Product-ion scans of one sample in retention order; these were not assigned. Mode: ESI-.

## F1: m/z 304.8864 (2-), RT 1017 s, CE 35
```
	330.9163  37
	291.9084  28
	291.4084  23
	278.9409  22
	278.9184  43
	270.4029  31
	269.9019  100
	265.9169  25
	265.4298  19
	264.9429  48
	264.9277  20
	252.9606  25
	238.9483  19
	219.9112  27
```

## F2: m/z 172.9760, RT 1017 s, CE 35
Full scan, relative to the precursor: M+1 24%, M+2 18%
```
	172.9760  94
	154.9587  13
	154.9467  8
	146.0714  4
	146.0351  8
	133.9841  4
	132.9833  100
	132.0556  12
	119.0238  6
	105.0445  4
	91.0290  5
	90.9701  13
	74.9926  56
	65.0133  6
```

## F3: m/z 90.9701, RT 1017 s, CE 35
```
	90.9701  100
	74.9895  10
	73.1054  1
	64.0180  1
	59.0895  1
	50.0024  3
```

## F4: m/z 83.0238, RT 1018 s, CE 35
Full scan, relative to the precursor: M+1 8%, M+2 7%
```
	83.0239  100
	68.0004  1
	65.0133  1
```

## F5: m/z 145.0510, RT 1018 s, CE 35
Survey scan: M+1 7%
```
	145.0510  43
	118.0399  100
	104.0245  5
	100.9247  13
	77.0133  8
	65.0133  5
```

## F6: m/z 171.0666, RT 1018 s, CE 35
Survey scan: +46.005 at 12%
```
	171.0668  100
	148.9610  8
	144.0557  43
	144.0192  6
	130.0399  20
	129.0447  6
	127.0754  9
	118.0400  4
	117.0446  6
	106.0398  8
	105.0446  21
	89.0133  24
	81.0446  5
	65.0133  36
```

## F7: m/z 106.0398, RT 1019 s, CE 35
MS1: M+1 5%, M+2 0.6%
```
	106.0399  100
	79.0289  1
	65.0133  15
	64.0180  10
```

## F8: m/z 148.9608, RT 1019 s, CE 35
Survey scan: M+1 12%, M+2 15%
```
	148.9609  100
	106.0397  2
	75.9934  1
	74.9926  65
```

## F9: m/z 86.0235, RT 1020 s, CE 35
```
	86.0235  100
	80.8816  7
	79.0826  6
	72.9611  7
```

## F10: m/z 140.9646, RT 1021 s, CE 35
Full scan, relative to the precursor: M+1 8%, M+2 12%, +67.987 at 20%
```
	74.9926  100
	63.9612  6
```

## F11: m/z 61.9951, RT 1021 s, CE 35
```
	61.9952  35
	61.9872  100
	60.9919  1
```

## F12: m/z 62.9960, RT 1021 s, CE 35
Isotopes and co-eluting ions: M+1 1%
```
	62.9961  100
	60.9919  1
```

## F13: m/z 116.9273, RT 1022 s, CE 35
```
	116.9274  100
	99.9246  19
	90.0085  5
	76.9902  1
	74.9926  1
	73.0283  4
	72.9208  1
	59.0124  1
	57.0334  1
```

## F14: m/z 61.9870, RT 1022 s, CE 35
```
	61.9952  33
	61.9872  100
	60.9920  1
```

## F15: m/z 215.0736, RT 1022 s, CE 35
```
	215.0738  100
	192.9514  4
	174.9404  5
	149.1156  11
	148.9610  19
	147.1000  8
	144.0081  4
	143.9999  5
	142.9965  4
	138.0386  3
	93.0527  4
	92.0495  3
	66.9649  21
	65.9571  12
```

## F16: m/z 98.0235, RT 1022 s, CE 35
```
	98.0236  100
	82.9467  2
	70.0286  3
	66.0086  4
```

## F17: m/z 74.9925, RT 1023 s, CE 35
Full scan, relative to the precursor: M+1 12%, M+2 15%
```
	74.9926  100
```

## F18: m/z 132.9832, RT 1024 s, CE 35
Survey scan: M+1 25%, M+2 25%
```
	132.9833  100
	106.0398  2
	93.0001  2
	92.0242  1
	91.0289  3
	82.0398  1
	74.9926  8
	67.0289  1
	65.9972  1
	65.0132  2
```

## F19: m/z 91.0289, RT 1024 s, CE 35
```
	91.0289  100
	81.0396  3
	74.9895  48
	64.0180  5
	59.9661  5
	50.0024  21
```

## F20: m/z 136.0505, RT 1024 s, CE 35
```
	136.0506  100
	118.0397  38
	109.0396  26
	108.0553  18
	106.0397  28
	96.0316  38
	95.0239  24
	94.0398  25
	81.0444  15
	78.9580  13
	77.0133  15
	67.0289  29
	65.0132  22
	64.0179  15
```

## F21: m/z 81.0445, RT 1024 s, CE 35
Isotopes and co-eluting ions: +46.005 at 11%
```
	81.0446  100
	76.0778  1
	65.0133  18
	64.0181  4
```

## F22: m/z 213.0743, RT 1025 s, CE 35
```
	213.0781  100
	157.0153  2
	156.0117  1
	149.1156  12
	147.0999  7
	142.0042  5
	141.0006  4
	137.0464  2
	136.0429  2
	93.0527  3
	92.0494  3
	65.9685  1
	64.9691  21
	63.9613  10
```

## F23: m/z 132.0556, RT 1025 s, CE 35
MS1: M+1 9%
```
	132.0557  94
	105.0446  31
	93.0001  4
	91.0289  100
	90.0337  3
	90.0167  2
	81.0445  20
	74.9926  17
	73.0235  2
	67.0290  73
	65.0133  16
	64.0180  4
	58.0287  4
	50.0024  3
```

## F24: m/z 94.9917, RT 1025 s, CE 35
```
	94.9918  28
	76.9688  100
```

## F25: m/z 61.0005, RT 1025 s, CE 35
```
	60.9919  100
```

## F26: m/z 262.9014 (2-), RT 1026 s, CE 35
```
	306.9004  26
	280.9203  32
	271.9197  41
	271.4188  22
	259.4285  27
	258.9279  100
	258.4289  40
	250.4112  38
	249.9108  98
	236.9335  17
	236.9219  62
	236.4345  18
	222.9146  22
	74.9926  30
```

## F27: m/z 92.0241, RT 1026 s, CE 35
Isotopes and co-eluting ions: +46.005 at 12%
```
	92.0242  69
	65.0133  100
	50.0024  9
```

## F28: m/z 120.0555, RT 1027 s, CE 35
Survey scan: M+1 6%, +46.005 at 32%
```
	120.0556  100
	108.9483  1
	105.0322  1
	94.9918  5
	93.0083  2
	82.9878  1
	79.0289  3
	65.0133  4
	61.9871  1
```

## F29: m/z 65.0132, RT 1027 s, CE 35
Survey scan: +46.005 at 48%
```
	65.0133  100
	64.9691  1
	64.0055  2
```

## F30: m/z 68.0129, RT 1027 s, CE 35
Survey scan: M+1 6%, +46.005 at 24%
```
	68.0130  100
	65.9973  3
	50.0024  36
```

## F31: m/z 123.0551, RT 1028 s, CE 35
```
	123.0553  94
	105.0247  4
	96.0441  8
	95.0604  4
	86.9822  5
	82.0400  7
	82.0286  27
	81.0446  100
	73.0941  5
	67.0288  5
	65.0133  11
	64.0181  8
	60.9919  5
	58.0286  15
```

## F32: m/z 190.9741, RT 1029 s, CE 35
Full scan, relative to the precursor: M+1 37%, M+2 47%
```
	190.9742  100
	164.9386  6
	150.9585  3
	149.0823  1
	134.9808  1
	132.9833  2
	90.9702  2
	74.9926  1
```

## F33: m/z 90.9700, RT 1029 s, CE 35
```
	90.9701  100
	81.9467  1
	74.9895  9
	73.0266  1
	72.9887  1
	72.9637  1
	64.0181  1
	64.0054  1
	59.9660  1
	50.0024  5
```

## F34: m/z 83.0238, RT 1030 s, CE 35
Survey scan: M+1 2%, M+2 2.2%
```
	83.0239  100
	65.9973  1
	65.0133  1
```

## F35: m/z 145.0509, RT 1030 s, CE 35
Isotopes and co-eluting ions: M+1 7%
```
	145.0511  39
	118.0400  100
	101.9835  3
	101.0593  4
	100.9248  12
	84.9523  4
	77.0133  8
	72.9781  4
	65.0134  7
```

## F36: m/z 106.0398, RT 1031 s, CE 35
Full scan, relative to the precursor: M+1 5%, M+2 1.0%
```
	106.0399  100
	102.9220  1
	79.0290  1
	65.0133  17
	64.0180  12
```

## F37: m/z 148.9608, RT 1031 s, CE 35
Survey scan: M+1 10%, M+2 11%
```
	148.9610  100
	106.0399  3
	75.9933  2
	74.9926  57
```

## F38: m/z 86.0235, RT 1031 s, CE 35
```
	86.0235  100
	82.9970  6
	70.9320  6
	66.0014  6
```

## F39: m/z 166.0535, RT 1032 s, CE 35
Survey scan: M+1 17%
```
	166.0536  100
	158.8266  1
	139.0503  2
	124.0870  2
	124.0507  7
	123.0550  1
	97.0394  4
	90.0085  1
	82.0397  2
	81.0445  3
	80.9639  3
	79.9561  50
	74.9927  3
	65.0135  1
```

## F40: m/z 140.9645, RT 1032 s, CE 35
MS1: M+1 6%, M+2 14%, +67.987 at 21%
```
	74.9926  100
	63.9612  5
```

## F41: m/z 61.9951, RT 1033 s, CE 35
```
	61.9952  34
	61.9872  100
	60.9919  1
```

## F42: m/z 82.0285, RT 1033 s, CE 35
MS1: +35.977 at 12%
```
	82.0286  100
	66.0085  7
	65.9973  10
	64.0180  6
	57.0782  1
```

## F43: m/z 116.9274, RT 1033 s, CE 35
```
	116.9274  100
	99.9246  20
	99.0075  1
	90.9702  1
	90.0085  10
	76.9901  1
	73.0282  5
	73.0038  1
	59.0126  1
	57.0333  1
```

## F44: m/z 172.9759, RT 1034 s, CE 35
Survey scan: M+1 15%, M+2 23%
```
	172.9761  90
	154.9589  14
	154.9468  7
	146.0713  2
	146.0352  7
	133.9841  3
	132.9833  100
	132.0557  10
	119.0239  4
	91.0289  4
	90.9702  13
	74.9926  51
	67.0290  3
	65.0133  4
```

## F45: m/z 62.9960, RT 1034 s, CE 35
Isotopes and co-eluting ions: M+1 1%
```
	62.9962  100
```

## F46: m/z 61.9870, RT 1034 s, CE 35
```
	61.9952  32
	61.9872  100
	60.9920  1
```

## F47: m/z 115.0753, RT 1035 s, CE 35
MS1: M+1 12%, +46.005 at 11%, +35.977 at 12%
```
	115.0753  100
	97.9302  5
	89.0132  6
	87.0356  5
	74.9926  44
	73.0396  26
	71.0490  18
	71.0126  12
```

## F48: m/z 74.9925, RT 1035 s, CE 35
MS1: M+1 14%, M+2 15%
```
	74.9926  100
	59.9661  1
```

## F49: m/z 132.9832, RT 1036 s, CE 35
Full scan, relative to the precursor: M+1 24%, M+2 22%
```
	132.9833  100
	106.0398  2
	93.0002  3
	92.0324  1
	91.0289  2
	82.0397  1
	74.9926  9
	74.9896  1
	67.0290  1
	65.0133  3
```

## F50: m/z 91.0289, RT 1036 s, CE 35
```
	91.0290  100
	74.9896  30
	64.0180  5
	59.9661  4
	50.0024  21
```

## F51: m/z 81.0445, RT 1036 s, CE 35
```
	81.0446  100
	77.0569  1
	65.0133  17
	64.0181  4
```

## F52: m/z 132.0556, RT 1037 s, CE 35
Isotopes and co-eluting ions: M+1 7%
```
	132.0557  86
	130.0400  3
	105.0446  31
	93.0001  3
	91.0289  100
	90.0165  3
	81.0446  21
	74.9925  13
	67.0289  63
	65.0133  15
	64.0180  8
	58.0286  3
	50.0024  3
```

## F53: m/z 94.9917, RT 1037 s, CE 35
```
	94.9918  31
	76.9688  100
```

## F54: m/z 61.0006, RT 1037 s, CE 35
```
	60.9919  100
```

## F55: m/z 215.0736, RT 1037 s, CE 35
```
	215.0737  100
	192.9510  4
	174.9405  6
	159.0106  3
	149.1156  13
	148.9610  21
	147.0999  8
	144.0080  5
	143.9998  6
	142.9963  4
	132.9833  3
	93.0526  4
	66.9649  23
	65.9570  12
```

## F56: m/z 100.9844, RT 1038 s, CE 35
```
	85.9684  11
	74.9926  100
	73.0435  12
	60.9918  20
	58.0286  46
	57.0334  13
	56.9945  36
```

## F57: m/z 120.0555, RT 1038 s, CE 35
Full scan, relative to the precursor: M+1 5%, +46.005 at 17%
```
	120.0556  100
	105.9265  1
	105.0321  1
	94.9918  5
	79.0289  5
	69.9748  1
	65.9972  1
	65.0133  4
	61.9872  1
	61.9813  1
```

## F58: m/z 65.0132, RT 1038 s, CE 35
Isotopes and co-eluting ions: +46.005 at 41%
```
	65.0133  100
	64.9691  1
	64.0055  3
```

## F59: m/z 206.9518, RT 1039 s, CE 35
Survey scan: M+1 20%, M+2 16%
```
	206.9519  100
	188.9413  1
	132.9833  6
	74.9926  1
```

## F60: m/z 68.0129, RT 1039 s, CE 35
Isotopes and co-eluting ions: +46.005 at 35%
```
	68.0129  100
	65.9973  3
	50.0024  41
```

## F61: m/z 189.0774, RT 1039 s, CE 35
```
	172.9639  4
	168.9604  6
	164.9386  100
	150.9585  36
	149.0823  4
	134.9809  11
	134.0350  4
	132.9833  33
	132.0558  5
	108.0555  8
	90.9701  44
	81.0446  7
	76.9901  7
	74.9925  11
```

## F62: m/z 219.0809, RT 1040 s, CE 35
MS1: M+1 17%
```
	212.9261  41
	190.9737  42
	152.9541  56
	127.0177  59
	108.0194  43
	106.9338  48
	74.9926  100
	63.8981  38
	61.9873  43
	59.9299  40
```

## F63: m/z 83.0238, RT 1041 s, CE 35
```
	83.0238  100
	65.9973  1
	65.0133  2
	56.0004  1
```

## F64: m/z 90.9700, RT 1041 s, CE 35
```
	90.9701  100
	79.9397  1
	79.9322  1
	76.0290  1
	74.9895  10
	73.0643  1
	70.0232  1
	69.8976  1
	64.0181  2
	59.9661  1
	53.0827  1
	50.0024  5
```

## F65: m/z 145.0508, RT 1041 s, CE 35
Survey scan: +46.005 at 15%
```
	145.0509  42
	138.0316  5
	118.0399  100
	109.9746  4
	103.8801  4
	100.9249  11
	77.0133  9
	65.0134  6
	64.0181  8
```

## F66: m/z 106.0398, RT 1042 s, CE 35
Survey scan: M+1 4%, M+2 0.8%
```
	106.0399  100
	79.0290  1
	65.0133  15
	64.0181  11
```

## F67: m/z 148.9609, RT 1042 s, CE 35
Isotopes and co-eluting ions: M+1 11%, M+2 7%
```
	148.9609  100
	106.0399  2
	75.9934  2
	74.9926  58
```

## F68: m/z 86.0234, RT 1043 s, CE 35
```
	86.0235  100
	79.2235  7
	75.7327  7
	75.5473  7
	68.5894  6
	61.2030  7
	56.1573  5
	52.7754  6
	51.9258  6
	50.7889  6
```

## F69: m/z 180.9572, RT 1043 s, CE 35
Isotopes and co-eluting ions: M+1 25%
```
	180.9572  4
	158.9751  14
	154.0397  3
	140.9646  45
	82.0398  3
	74.9926  100
```

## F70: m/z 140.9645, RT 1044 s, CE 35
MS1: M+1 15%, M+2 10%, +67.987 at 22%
```
	140.9647  2
	74.9926  100
	63.9612  6
```

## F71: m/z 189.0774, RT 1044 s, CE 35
```
	189.0773  9
	175.9678  3
	174.9404  10
	162.0664  5
	149.9617  4
	148.9609  100
	148.0506  5
	147.0667  7
	132.9832  15
	106.0398  7
	90.9701  6
	74.9926  20
	65.9973  4
	65.0132  3
```

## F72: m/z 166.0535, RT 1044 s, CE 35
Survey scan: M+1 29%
```
	166.0536  100
	139.0505  2
	138.0347  1
	124.0505  6
	109.0394  2
	97.0395  3
	95.0237  2
	90.0085  2
	82.0398  5
	81.0446  4
	80.9640  4
	79.9561  48
	74.9926  4
	67.0290  2
```

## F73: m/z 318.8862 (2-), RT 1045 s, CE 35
```
	310.9306  37
	305.8976  35
	296.8969  33
	296.3974  23
	292.9236  58
	292.9058  29
	283.9048  20
	279.9177  41
	270.4187  22
	266.9409  100
	266.9275  31
	257.9227  30
	244.9329  25
	219.9888  30
```

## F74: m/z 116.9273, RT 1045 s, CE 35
```
	116.9274  100
	111.9377  1
	99.9246  22
	90.9702  1
	90.0085  9
	86.9155  1
	76.9903  1
	73.0282  8
	60.9918  1
	58.9592  1
	57.0334  1
	56.9717  1
```

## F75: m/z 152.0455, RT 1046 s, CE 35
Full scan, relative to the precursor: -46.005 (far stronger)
```
	152.0454  100
	134.0352  32
	125.0346  46
	122.0360  42
	111.0552  31
	110.0712  54
	110.0350  63
	109.0395  58
	82.0398  63
	82.0284  32
	81.0445  90
	74.9926  78
	67.0290  37
	65.9974  31
```

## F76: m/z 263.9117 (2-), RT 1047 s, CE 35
```
	272.4182  15
	263.9118  29
	259.9268  45
	259.4287  31
	250.9231  71
	250.9105  24
	250.4124  16
	246.9378  15
	238.4330  32
	237.9324  91
	237.9203  16
	225.4425  34
	224.9426  100
	215.9372  56
```

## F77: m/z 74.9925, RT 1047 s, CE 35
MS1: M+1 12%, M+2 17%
```
	74.9926  100
```

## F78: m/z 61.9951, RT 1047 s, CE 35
```
	61.9952  35
	61.9872  100
	60.9919  1
```

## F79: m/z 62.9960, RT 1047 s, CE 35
```
	62.9961  100
	60.9919  1
```

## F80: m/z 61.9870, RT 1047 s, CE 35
```
	61.9952  35
	61.9872  100
	60.9919  1
```

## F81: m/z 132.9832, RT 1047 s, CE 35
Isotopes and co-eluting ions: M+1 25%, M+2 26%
```
	132.9833  100
	106.0398  2
	93.0002  4
	92.0324  1
	91.0289  1
	74.9926  9
	67.0290  1
	65.0133  2
	64.0181  1
```

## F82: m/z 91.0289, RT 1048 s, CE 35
```
	91.0289  100
	74.9896  55
	73.9083  4
	70.0487  4
	64.0181  6
	59.9660  4
	50.0024  29
```

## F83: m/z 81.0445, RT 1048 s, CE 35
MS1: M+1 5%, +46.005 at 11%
```
	81.0446  100
	73.0129  1
	72.9168  1
	69.9421  1
	67.0442  1
	65.0133  17
	64.0180  5
```

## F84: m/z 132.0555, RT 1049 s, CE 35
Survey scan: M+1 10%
```
	132.0556  95
	106.0395  3
	105.0446  35
	93.0001  6
	91.0289  100
	90.0168  4
	81.0445  24
	77.0132  3
	74.9926  19
	67.0289  77
	65.0133  11
	64.0180  6
	58.0285  4
	50.9835  3
```

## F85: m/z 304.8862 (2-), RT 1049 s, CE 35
```
	348.9125  19
	330.9172  33
	322.9333  30
	291.9110  39
	282.9092  27
	279.4185  19
	278.9191  52
	278.4190  20
	270.4021  35
	269.9020  100
	265.9294  29
	265.9172  24
	264.9425  33
	252.9613  30
```

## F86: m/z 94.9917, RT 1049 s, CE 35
```
	94.9918  32
	76.9688  100
```

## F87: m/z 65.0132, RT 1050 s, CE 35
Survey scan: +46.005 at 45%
```
	65.0133  100
	64.9690  1
	64.0055  3
```

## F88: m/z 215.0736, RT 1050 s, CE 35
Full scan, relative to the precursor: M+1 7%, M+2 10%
```
	215.0737  100
	192.9510  4
	174.9405  6
	149.1155  15
	148.9609  22
	147.0999  8
	144.0081  5
	143.9998  4
	142.9963  3
	132.9832  3
	93.0527  5
	92.0493  3
	66.9649  21
	65.9570  11
```

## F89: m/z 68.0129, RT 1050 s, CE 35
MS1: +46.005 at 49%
```
	68.0130  100
	65.9974  3
	50.0024  35
```

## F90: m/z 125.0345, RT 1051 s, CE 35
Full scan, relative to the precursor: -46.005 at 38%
```
	125.0345  100
	98.1285  30
	98.0233  29
	83.0237  35
	72.9744  28
	67.0289  96
	65.9974  41
	60.9398  28
	58.0286  32
```

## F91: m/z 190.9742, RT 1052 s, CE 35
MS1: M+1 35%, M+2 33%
```
	190.9742  100
	172.9639  1
	164.9386  6
	150.9585  2
	134.9809  1
	132.9832  2
	108.0555  1
	90.9702  2
	76.9901  1
	74.9925  1
```

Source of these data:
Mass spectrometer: Q Exactive
Study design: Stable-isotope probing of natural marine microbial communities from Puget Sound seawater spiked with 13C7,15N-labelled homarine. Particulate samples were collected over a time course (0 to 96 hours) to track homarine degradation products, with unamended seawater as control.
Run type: blank
Method: HILIC negative mode DDA
Project: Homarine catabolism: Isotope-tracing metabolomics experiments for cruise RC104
